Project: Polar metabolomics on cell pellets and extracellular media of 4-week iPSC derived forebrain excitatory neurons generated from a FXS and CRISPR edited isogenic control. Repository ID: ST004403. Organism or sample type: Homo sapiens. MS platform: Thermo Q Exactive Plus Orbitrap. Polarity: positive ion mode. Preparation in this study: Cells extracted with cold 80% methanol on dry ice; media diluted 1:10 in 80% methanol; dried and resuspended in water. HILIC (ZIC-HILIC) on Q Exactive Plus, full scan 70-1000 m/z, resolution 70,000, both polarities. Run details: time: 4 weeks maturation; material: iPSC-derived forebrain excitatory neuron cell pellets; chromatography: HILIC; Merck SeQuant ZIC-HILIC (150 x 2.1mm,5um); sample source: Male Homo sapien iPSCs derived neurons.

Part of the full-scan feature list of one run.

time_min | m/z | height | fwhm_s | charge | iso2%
3.28 | 443.421 | 5.8e4 | 14 | - | -
3.28 | 709.514 | 5.5e4 | 13 | - | -
3.28 | 531.408 | 5.5e4 | 23 | - | -
3.28 | 153.091 | 5.3e4 | 26 | - | -
3.28 | 187.144 | 4.5e4 | 29 | - | -
3.28 | 107.086 | 4.2e4 | 26 | - | -
3.30 | 910.256 | 5.3e4 | 22 | - | -
3.30 | 239.128 | 4.7e4 | 17 | - | -
3.30 | 173.092 | 4.5e4 | 13 | - | -
3.33 | 246.157 | 1.4e5 | 46 | - | -
3.33 | 544.232 | 7.7e4 | 22 | - | -
3.33 | 339.264 | 5.6e4 | 13 | - | -
3.33 | 246.153 | 5.3e4 | 14 | - | -
3.33 | 214.144 | 4.2e4 | 19 | - | -
3.33 | 159.100 | 4.0e4 | 12 | - | -
3.35 | 144.928 | 2.8e5 | 62 | - | -
3.35 | 263.096 | 1.3e5 | 23 | - | -
3.35 | 170.093 | 1.2e5 | 32 | - | -
3.35 | 356.156 | 9.8e4 | 45 | - | -
3.35 | 343.307 | 7.1e4 | 81 | - | -
3.35 | 218.103 | 6.5e4 | 30 | - | -
3.35 | 269.211 | 5.6e4 | 24 | - | -
3.35 | 132.066 | 5.2e4 | 23 | - | -
3.37 | 289.162 | 5.6e5 | 7 | - | -
3.37 | 148.097 | 5.2e5 | 23 | - | -
3.37 | 245.136 | 3.2e5 | 7 | - | -
3.37 | 261.110 | 2.5e5 | 9 | - | -
3.37 | 85.029 | 2.0e5 | 14 | - | -
3.37 | 372.319 | 1.7e5 | 85 | - | -
3.37 | 138.055 | 1.2e5 | 72 | - | -
3.37 | 229.119 | 7.7e4 | 66 | - | -
3.37 | 250.093 | 7.5e4 | 22 | - | -
3.37 | 197.104 | 7.5e4 | 24 | - | -
3.37 | 161.082 | 5.8e4 | 30 | - | -
3.37 | 166.123 | 4.9e4 | 16 | - | -
3.37 | 178.036 | 4.8e4 | 17 | - | -
3.37 | 223.169 | 4.8e4 | 23 | - | -
3.37 | 234.149 | 3.9e4 | 14 | - | -
3.40 | 227.122 | 1.5e5 | 52 | - | -
3.40 | 188.092 | 1.5e5 | 56 | - | -
3.40 | 234.918 | 6.9e4 | 46 | - | -
3.40 | 135.081 | 6.3e4 | 33 | - | -
3.40 | 181.097 | 4.9e4 | 25 | - | -
3.40 | 149.096 | 4.3e4 | 12 | - | -
3.40 | 850.783 | 4.1e4 | 14 | - | -
3.42 | 187.097 | 1.2e5 | 51 | - | -
3.42 | 183.078 | 8.9e4 | 27 | - | -
3.42 | 213.958 | 7.5e4 | 10 | - | -
3.42 | 127.056 | 6.6e4 | 36 | - | -
3.42 | 131.090 | 5.7e4 | 26 | - | -
3.42 | 150.092 | 5.3e4 | 7 | - | -
3.42 | 166.975 | 4.9e4 | 16 | - | -
3.42 | 163.087 | 4.5e4 | 16 | - | -
3.45 | 146.165 | 7.2e4 | 78 | - | -
3.45 | 236.073 | 6.1e4 | 29 | - | -
3.45 | 135.117 | 5.8e4 | 23 | - | -
3.45 | 162.103 | 5.7e4 | 22 | - | -
3.45 | 137.107 | 5.2e4 | 22 | - | -
3.47 | 152.071 | 8.5e5 | 6 | - | -
3.47 | 104.071 | 6.9e5 | 49 | - | -
3.47 | 174.128 | 1.8e5 | 135 | - | -
3.47 | 532.439 | 5.2e4 | 24 | - | -
3.47 | 147.077 | 5.1e4 | 10 | - | -
3.49 | 189.114 | 5.8e4 | 24 | - | -
3.49 | 232.119 | 5.7e4 | 9 | - | -
3.49 | 214.099 | 4.3e4 | 10 | - | -
3.52 | 248.175 | 1.8e5 | 43 | - | -
3.52 | 245.158 | 5.3e4 | 36 | - | -
3.52 | 155.093 | 4.9e4 | 24 | - | -
3.52 | 286.238 | 4.0e4 | 13 | - | -
3.54 | 83.061 | 7.8e5 | 7 | 1 | -
3.54 | 85.029 | 2.7e5 | 10 | - | -
3.54 | 416.374 | 1.9e5 | 134 | - | -
3.54 | 387.180 | 6.6e4 | 16 | - | -
3.54 | 140.126 | 5.8e4 | 59 | - | -
3.54 | 140.038 | 5.2e4 | 45 | - | -
3.54 | 848.768 | 4.7e4 | 26 | - | -
3.54 | 97.065 | 3.8e4 | 9 | - | -
3.56 | 128.954 | 9.8e5 | 26 | - | -
3.56 | 134.081 | 2.7e5 | 24 | - | -
3.56 | 170.073 | 1.2e5 | 13 | - | -
3.56 | 101.035 | 7.4e4 | 79 | - | -
3.56 | 259.190 | 5.2e4 | 23 | - | -
3.56 | 531.408 | 4.7e4 | 9 | - | -
3.56 | 116.127 | 4.3e4 | 17 | - | -
3.59 | 244.155 | 4.4e5 | 45 | - | -
3.59 | 139.050 | 3.6e5 | 32 | - | -
3.59 | 252.109 | 1.2e5 | 29 | - | -
3.59 | 156.150 | 4.6e4 | 23 | - | -
3.59 | 232.180 | 4.6e4 | 6 | - | -
3.61 | 121.040 | 5.1e5 | 27 | - | -
3.61 | 170.097 | 7.7e4 | 94 | - | -
3.61 | 85.040 | 6.5e4 | 39 | - | -
3.61 | 131.082 | 6.5e4 | 62 | - | -
3.61 | 178.087 | 6.0e4 | 19 | - | -
3.61 | 168.946 | 5.5e4 | 55 | - | -
3.61 | 173.092 | 5.4e4 | 23 | - | -
3.61 | 150.078 | 5.1e4 | 19 | - | -
3.61 | 314.269 | 3.9e4 | 16 | - | -
3.64 | 134.060 | 4.6e5 | 17 | - | -
3.64 | 124.076 | 1.8e5 | 24 | - | -
3.64 | 294.254 | 1.4e5 | 23 | - | -
3.64 | 196.078 | 8.2e4 | 19 | - | -
3.64 | 191.093 | 7.0e4 | 48 | - | -
3.64 | 168.102 | 6.9e4 | 59 | - | -
3.64 | 116.082 | 5.9e4 | 19 | - | -
3.64 | 200.128 | 5.5e4 | 29 | - | -
3.64 | 200.238 | 5.4e4 | 56 | - | -
3.64 | 244.264 | 5.3e4 | 27 | - | -
3.64 | 99.075 | 5.2e4 | 22 | - | -
3.64 | 180.113 | 5.1e4 | 52 | - | -
3.64 | 78.956 | 4.5e4 | 13 | - | -
3.64 | 267.180 | 4.4e4 | 11 | - | -
3.66 | 83.061 | 8.9e5 | 9 | - | -
3.66 | 102.092 | 6.2e5 | 133 | - | -
3.66 | 113.071 | 5.0e5 | 26 | - | -
3.66 | 120.102 | 5.0e5 | 32 | - | -
3.66 | 98.097 | 3.2e5 | 130 | - | -
3.66 | 155.154 | 1.6e5 | 39 | - | -
3.66 | 208.133 | 1.4e5 | 40 | - | -
3.66 | 123.092 | 9.6e4 | 65 | - | -
3.66 | 153.102 | 9.1e4 | 91 | - | -
3.66 | 320.295 | 9.0e4 | 19 | - | -
3.66 | 150.066 | 8.1e4 | 37 | - | -
3.66 | 130.050 | 7.5e4 | 65 | - | -
3.66 | 154.990 | 7.4e4 | 25 | - | -
3.66 | 143.118 | 7.4e4 | 12 | - | -
3.66 | 165.077 | 6.7e4 | 30 | - | -
3.66 | 309.227 | 6.6e4 | 62 | - | -
3.66 | 191.029 | 5.9e4 | 24 | - | -
3.66 | 204.124 | 5.7e4 | 69 | - | -
3.66 | 160.902 | 5.4e4 | 45 | - | -
3.66 | 167.155 | 5.0e4 | 26 | - | -
3.68 | 128.954 | 9.3e5 | 19 | - | -
3.68 | 173.081 | 1.0e5 | 40 | - | -
3.68 | 232.170 | 9.7e4 | 48 | - | -
3.68 | 398.233 | 9.0e4 | 87 | - | -
3.68 | 182.093 | 7.0e4 | 68 | - | -
3.68 | 112.040 | 5.5e4 | 19 | - | -
3.68 | 134.118 | 4.4e4 | 9 | - | -
3.68 | 159.100 | 4.2e4 | 19 | - | -
3.68 | 272.186 | 3.9e4 | 13 | - | -
3.71 | 85.029 | 2.7e5 | 10 | - | -
3.71 | 232.145 | 1.7e5 | 19 | - | -
3.71 | 186.149 | 5.4e4 | 12 | - | -
3.71 | 98.080 | 5.3e4 | 29 | - | -
3.71 | 187.144 | 5.1e4 | 14 | - | -
3.71 | 171.079 | 5.0e4 | 10 | - | -
3.71 | 127.062 | 4.9e4 | 17 | - | -
3.71 | 192.102 | 4.8e4 | 7 | - | -
3.71 | 196.133 | 4.5e4 | 9 | - | -
3.71 | 135.064 | 4.3e4 | 9 | - | -
3.73 | 214.108 | 1.4e5 | 72 | - | -
3.73 | 176.092 | 8.5e4 | 82 | - | -
3.73 | 197.981 | 6.9e4 | 17 | - | -
3.73 | 266.080 | 6.4e4 | 50 | - | -
3.73 | 166.975 | 6.2e4 | 22 | - | -
3.73 | 209.103 | 5.9e4 | 59 | - | -
3.73 | 208.170 | 5.1e4 | 40 | - | -
3.76 | 114.092 | 1.1e6 | 162 | - | -
3.76 | 191.180 | 5.6e4 | 42 | - | -
3.76 | 141.077 | 5.4e4 | 27 | - | -
3.76 | 235.162 | 4.7e4 | 13 | - | -
3.76 | 197.104 | 4.4e4 | 7 | - | -
3.76 | 290.269 | 4.4e4 | 14 | - | -
3.78 | 185.202 | 1.5e5 | 17 | - | -
3.78 | 313.176 | 6.2e4 | 46 | - | -
3.80 | 232.164 | 1.7e5 | 42 | - | -
3.80 | 105.045 | 1.5e5 | 101 | - | -
3.80 | 186.076 | 5.0e4 | 10 | - | -
3.80 | 211.144 | 4.3e4 | 25 | - | -
3.83 | 169.069 | 1.7e5 | 23 | - | -
3.83 | 119.090 | 6.3e4 | 40 | - | -
3.83 | 680.481 | 5.9e4 | 30 | - | -
3.83 | 156.991 | 5.3e4 | 30 | - | -
3.83 | 198.149 | 4.4e4 | 13 | - | -
3.83 | 215.077 | 3.6e4 | 12 | - | -
3.85 | 172.153 | 4.4e5 | 164 | - | -
3.85 | 143.154 | 2.8e5 | 39 | - | -
3.85 | 232.142 | 2.0e5 | 45 | - | -
3.85 | 217.119 | 2.0e5 | 56 | - | -
3.85 | 122.060 | 7.7e4 | 27 | - | -
3.85 | 136.048 | 4.0e4 | 12 | - | -
3.88 | 212.033 | 8.5e4 | 56 | - | -
3.88 | 171.146 | 5.9e4 | 16 | - | -
3.88 | 209.165 | 4.9e4 | 17 | - | -
3.88 | 162.103 | 3.4e4 | 12 | - | -
3.90 | 133.106 | 4.9e4 | 39 | - | -
3.90 | 116.127 | 4.1e4 | 12 | - | -
3.90 | 252.048 | 3.3e4 | 16 | - | -
3.93 | 224.128 | 1.0e5 | 38 | - | -
3.93 | 154.123 | 7.8e4 | 76 | - | -
3.93 | 232.135 | 5.7e4 | 30 | - | -
3.93 | 182.118 | 5.1e4 | 39 | - | -
3.93 | 178.036 | 3.9e4 | 14 | - | -
3.95 | 822.754 | 5.9e4 | 23 | - | -
3.95 | 214.080 | 4.7e4 | 12 | - | -
3.95 | 280.056 | 4.7e4 | 20 | - | -
3.95 | 223.169 | 4.0e4 | 12 | - | -
3.97 | 574.243 | 5.2e4 | 9 | - | -
3.97 | 436.342 | 4.8e4 | 26 | - | -
3.97 | 788.615 | 4.1e4 | 13 | - | -
4.00 | 234.159 | 2.7e5 | 39 | - | -
4.00 | 106.053 | 1.4e5 | 138 | - | -
4.00 | 417.377 | 5.2e4 | 33 | - | -
4.00 | 81.071 | 4.5e4 | 19 | - | -
4.02 | 83.061 | 7.4e5 | 12 | - | -
4.02 | 560.471 | 4.9e4 | 14 | - | -
4.02 | 538.164 | 4.9e4 | 10 | - | -
4.02 | 133.064 | 4.3e4 | 17 | - | -
4.02 | 126.128 | 3.9e4 | 9 | - | -
4.05 | 167.154 | 4.6e4 | 13 | - | -
4.05 | 207.124 | 4.4e4 | 7 | - | -
4.05 | 438.379 | 4.3e4 | 10 | - | -
4.05 | 129.055 | 4.1e4 | 12 | - | -
4.05 | 127.123 | 4.0e4 | 9 | - | -
4.05 | 238.180 | 3.5e4 | 9 | - | -
4.05 | 393.298 | 3.4e4 | 14 | - | -
4.07 | 83.086 | 7.6e4 | 118 | - | -
4.07 | 88.040 | 5.9e4 | 12 | - | -
4.07 | 269.100 | 5.3e4 | 38 | - | -
4.09 | 237.956 | 1.1e5 | 22 | - | -
4.09 | 219.134 | 1.1e5 | 29 | - | -
4.09 | 189.123 | 5.9e4 | 25 | - | -
4.09 | 240.143 | 5.3e4 | 13 | - | -
4.09 | 211.181 | 5.2e4 | 16 | - | -
4.09 | 142.061 | 5.1e4 | 19 | - | -
4.09 | 136.112 | 4.0e4 | 16 | - | -
4.12 | 192.986 | 2.7e5 | 33 | - | -
4.12 | 194.984 | 1.2e5 | 32 | - | -
4.12 | 302.196 | 8.7e4 | 36 | - | -
4.12 | 269.161 | 8.0e4 | 25 | - | -
4.12 | 210.149 | 5.6e4 | 25 | - | -
4.12 | 181.097 | 4.6e4 | 33 | - | -
4.12 | 115.051 | 4.3e4 | 14 | - | -
4.12 | 186.149 | 3.7e4 | 20 | - | -
4.14 | 180.102 | 5.9e5 | 32 | - | -
4.14 | 197.963 | 3.4e5 | 20 | - | -
4.14 | 184.133 | 4.7e4 | 20 | - | -
4.17 | 136.062 | 7.5e5 | 45 | - | -
4.17 | 257.150 | 2.4e5 | 36 | - | -
4.17 | 409.051 | 1.1e5 | 22 | - | -
4.17 | 112.040 | 6.8e4 | 27 | - | -
4.17 | 439.056 | 6.4e4 | 19 | - | -
4.17 | 290.124 | 5.7e4 | 30 | - | -
4.17 | 304.074 | 5.6e4 | 38 | - | -
4.17 | 192.102 | 4.9e4 | 25 | - | -
4.17 | 244.118 | 4.8e4 | 27 | - | -
4.17 | 155.093 | 4.4e4 | 10 | - | -
4.19 | 372.937 | 9.1e4 | 17 | - | -
4.19 | 238.990 | 7.6e4 | 16 | - | -
4.19 | 191.049 | 5.8e4 | 14 | - | -
4.19 | 150.066 | 4.4e4 | 16 | - | -
4.21 | 104.071 | 6.8e5 | 12 | - | -
4.21 | 88.022 | 6.7e5 | 23 | - | -
4.21 | 144.982 | 5.8e5 | 127 | - | -
4.21 | 134.027 | 4.1e5 | 25 | - | -
4.21 | 132.066 | 3.3e5 | 37 | - | -
4.21 | 146.981 | 2.9e5 | 125 | - | -
4.21 | 90.038 | 1.3e5 | 17 | - | -
4.21 | 417.074 | 1.0e5 | 22 | - | -
4.21 | 220.097 | 9.2e4 | 37 | - | -
4.21 | 181.105 | 7.4e4 | 20 | - | -
4.21 | 138.034 | 7.1e4 | 27 | - | -
4.21 | 200.103 | 6.7e4 | 23 | - | -
4.21 | 302.917 | 6.4e4 | 16 | - | -
4.21 | 137.108 | 6.0e4 | 22 | - | -
4.21 | 260.149 | 6.0e4 | 33 | - | -
4.21 | 213.937 | 5.7e4 | 10 | - | -
4.21 | 230.139 | 5.4e4 | 30 | - | -
4.21 | 135.117 | 5.1e4 | 38 | - | -
4.21 | 232.181 | 4.6e4 | 13 | - | -
4.24 | 239.981 | 3.5e5 | 33 | - | -
4.24 | 298.949 | 8.8e4 | 20 | - | -
4.24 | 222.085 | 8.5e4 | 23 | - | -
4.24 | 240.123 | 6.8e4 | 40 | - | -
4.24 | 179.126 | 6.1e4 | 7 | - | -
4.24 | 162.076 | 6.1e4 | 42 | - | -
4.24 | 300.944 | 5.4e4 | 10 | - | -
4.24 | 290.269 | 3.8e4 | 12 | - | -
4.26 | 192.138 | 6.0e4 | 20 | - | -
4.29 | 158.165 | 7.1e4 | 79 | - | -
4.29 | 188.129 | 5.8e4 | 29 | - | -
4.29 | 117.091 | 4.3e4 | 12 | - | -
4.31 | 74.061 | 7.2e5 | 58 | - | -
4.31 | 85.029 | 2.6e5 | 27 | - | -
4.31 | 105.045 | 1.2e5 | 12 | - | -
4.31 | 198.149 | 3.8e4 | 10 | - | -
4.33 | 164.092 | 2.1e5 | 29 | - | -
4.33 | 220.129 | 2.0e5 | 37 | - | -
4.33 | 241.980 | 1.6e5 | 32 | - | -
4.33 | 180.138 | 1.2e5 | 78 | - | -
4.33 | 246.114 | 8.8e4 | 16 | - | -
4.33 | 172.170 | 8.3e4 | 120 | - | -
4.33 | 223.021 | 8.2e4 | 20 | - | -
4.33 | 178.086 | 6.5e4 | 25 | - | -
4.33 | 185.100 | 5.4e4 | 23 | - | -
4.36 | 134.118 | 6.9e5 | 30 | 1 | -
4.36 | 286.064 | 6.7e4 | 27 | - | -
4.36 | 116.035 | 5.3e4 | 9 | - | -
4.36 | 125.038 | 5.2e4 | 37 | - | -
4.38 | 83.061 | 9.3e5 | 13 | - | -
4.38 | 106.033 | 2.4e5 | 42 | - | -
4.38 | 101.116 | 9.2e4 | 34 | - | -
4.38 | 122.097 | 9.0e4 | 10 | - | -
4.38 | 289.162 | 8.8e4 | 13 | - | -
4.38 | 280.056 | 5.9e4 | 19 | - | -
4.38 | 215.158 | 5.5e4 | 19 | - | -
4.38 | 240.143 | 5.5e4 | 10 | - | -
4.38 | 184.108 | 5.4e4 | 29 | - | -
4.38 | 260.161 | 5.3e4 | 14 | - | -
4.38 | 263.147 | 5.3e4 | 14 | - | -
4.38 | 195.113 | 4.7e4 | 20 | - | -
4.41 | 88.113 | 3.6e5 | 85 | - | -
4.41 | 264.082 | 3.0e5 | 50 | - | -
4.41 | 149.092 | 2.1e5 | 24 | - | -
4.41 | 324.092 | 1.4e5 | 37 | - | -
4.41 | 200.092 | 1.4e5 | 58 | - | -
4.41 | 221.116 | 1.4e5 | 39 | - | -
4.41 | 369.150 | 1.1e5 | 23 | - | -
4.41 | 193.109 | 8.2e4 | 101 | - | -
4.41 | 146.154 | 7.8e4 | 39 | - | -
4.41 | 453.343 | 7.4e4 | 29 | - | -
4.41 | 154.990 | 7.4e4 | 11 | - | -
4.41 | 137.059 | 4.2e4 | 10 | - | -
4.41 | 200.201 | 3.8e4 | 19 | - | -
4.43 | 184.097 | 5.1e5 | 40 | - | -
4.43 | 164.067 | 2.4e5 | 98 | - | -
4.43 | 405.200 | 8.0e4 | 98 | - | -
4.43 | 115.064 | 7.6e4 | 14 | - | -
4.43 | 234.185 | 6.8e4 | 88 | - | -
4.43 | 369.428 | 5.9e4 | 46 | - | -
4.43 | 191.180 | 5.1e4 | 20 | - | -
4.43 | 194.093 | 4.7e4 | 12 | - | -
4.43 | 135.081 | 4.5e4 | 14 | - | -
4.45 | 215.139 | 2.9e5 | 43 | - | -
4.45 | 138.049 | 1.1e5 | 10 | - | -
4.45 | 220.104 | 8.3e4 | 37 | - | -
4.45 | 153.066 | 8.0e4 | 26 | - | -
4.45 | 89.060 | 4.7e4 | 19 | - | -
4.45 | 253.093 | 3.9e4 | 11 | - | -
4.48 | 139.123 | 7.4e5 | 177 | - | -
4.48 | 90.056 | 3.2e5 | 52 | - | -
4.48 | 136.048 | 3.0e5 | 14 | - | -
4.48 | 105.045 | 1.7e5 | 13 | - | -
4.48 | 247.091 | 7.2e4 | 33 | - | -
4.48 | 186.222 | 6.2e4 | 50 | - | -
4.50 | 210.134 | 8.5e5 | 24 | 1 | -
4.50 | 110.072 | 6.9e5 | 35 | - | -
4.50 | 306.128 | 3.4e5 | 37 | - | -
4.50 | 291.049 | 2.0e5 | 20 | - | -
4.50 | 160.097 | 1.7e5 | 13 | - | -
4.50 | 250.043 | 1.4e5 | 10 | - | -
4.50 | 162.113 | 1.2e5 | 29 | - | -
4.50 | 112.095 | 1.0e5 | 118 | - | -
4.50 | 340.259 | 9.2e4 | 35 | - | -
4.50 | 205.109 | 7.5e4 | 14 | - | -
4.50 | 182.093 | 6.5e4 | 23 | - | -
4.50 | 163.112 | 6.4e4 | 81 | - | -
4.53 | 85.029 | 4.2e5 | 27 | - | -
4.53 | 275.075 | 4.0e5 | 20 | - | -
4.53 | 260.072 | 2.6e5 | 19 | - | -
4.53 | 218.148 | 2.3e5 | 11 | - | -
4.53 | 220.127 | 1.7e5 | 32 | - | -
4.53 | 251.185 | 1.6e5 | 130 | - | -
4.53 | 218.117 | 1.3e5 | 10 | - | -
4.53 | 169.134 | 1.0e5 | 16 | - | -
4.53 | 265.155 | 7.5e4 | 75 | - | -
4.53 | 207.124 | 4.9e4 | 14 | - | -
4.55 | 146.081 | 4.1e5 | 78 | - | -
4.55 | 182.165 | 1.4e5 | 49 | - | -
4.55 | 168.113 | 1.3e5 | 19 | - | -
4.55 | 129.066 | 1.2e5 | 110 | - | -
4.55 | 216.124 | 9.2e4 | 29 | - | -
4.55 | 328.296 | 8.6e4 | 30 | - | -
4.55 | 141.114 | 7.9e4 | 10 | - | -
4.55 | 140.127 | 6.2e4 | 10 | - | -
4.55 | 210.113 | 5.8e4 | 61 | - | -
4.55 | 326.280 | 4.8e4 | 14 | - | -
4.57 | 267.077 | 2.9e5 | 23 | - | -
4.57 | 227.085 | 2.5e5 | 23 | - | -
4.57 | 219.136 | 2.0e5 | 19 | - | -
4.57 | 175.098 | 1.5e5 | 17 | - | -
4.57 | 159.065 | 1.5e5 | 23 | - | -
4.57 | 335.175 | 1.0e5 | 9 | - | -
4.57 | 132.056 | 9.6e4 | 124 | - | -
4.57 | 143.118 | 9.2e4 | 11 | - | -
4.57 | 162.103 | 8.2e4 | 13 | - | -
4.57 | 159.149 | 7.0e4 | 97 | - | -
4.57 | 227.139 | 6.9e4 | 13 | - | -
4.60 | 120.076 | 5.5e5 | 6 | - | -
4.60 | 258.074 | 4.3e5 | 14 | - | -
4.60 | 121.078 | 3.3e5 | 6 | - | -
4.60 | 117.074 | 1.8e5 | 37 | - | -
4.60 | 410.174 | 1.6e5 | 9 | - | -
4.60 | 99.092 | 1.6e5 | 21 | - | -
4.60 | 101.108 | 1.2e5 | 27 | - | -
4.60 | 155.093 | 7.9e4 | 17 | - | -
4.62 | 115.087 | 9.8e5 | 10 | - | -
4.62 | 181.109 | 1.3e5 | 14 | - | -
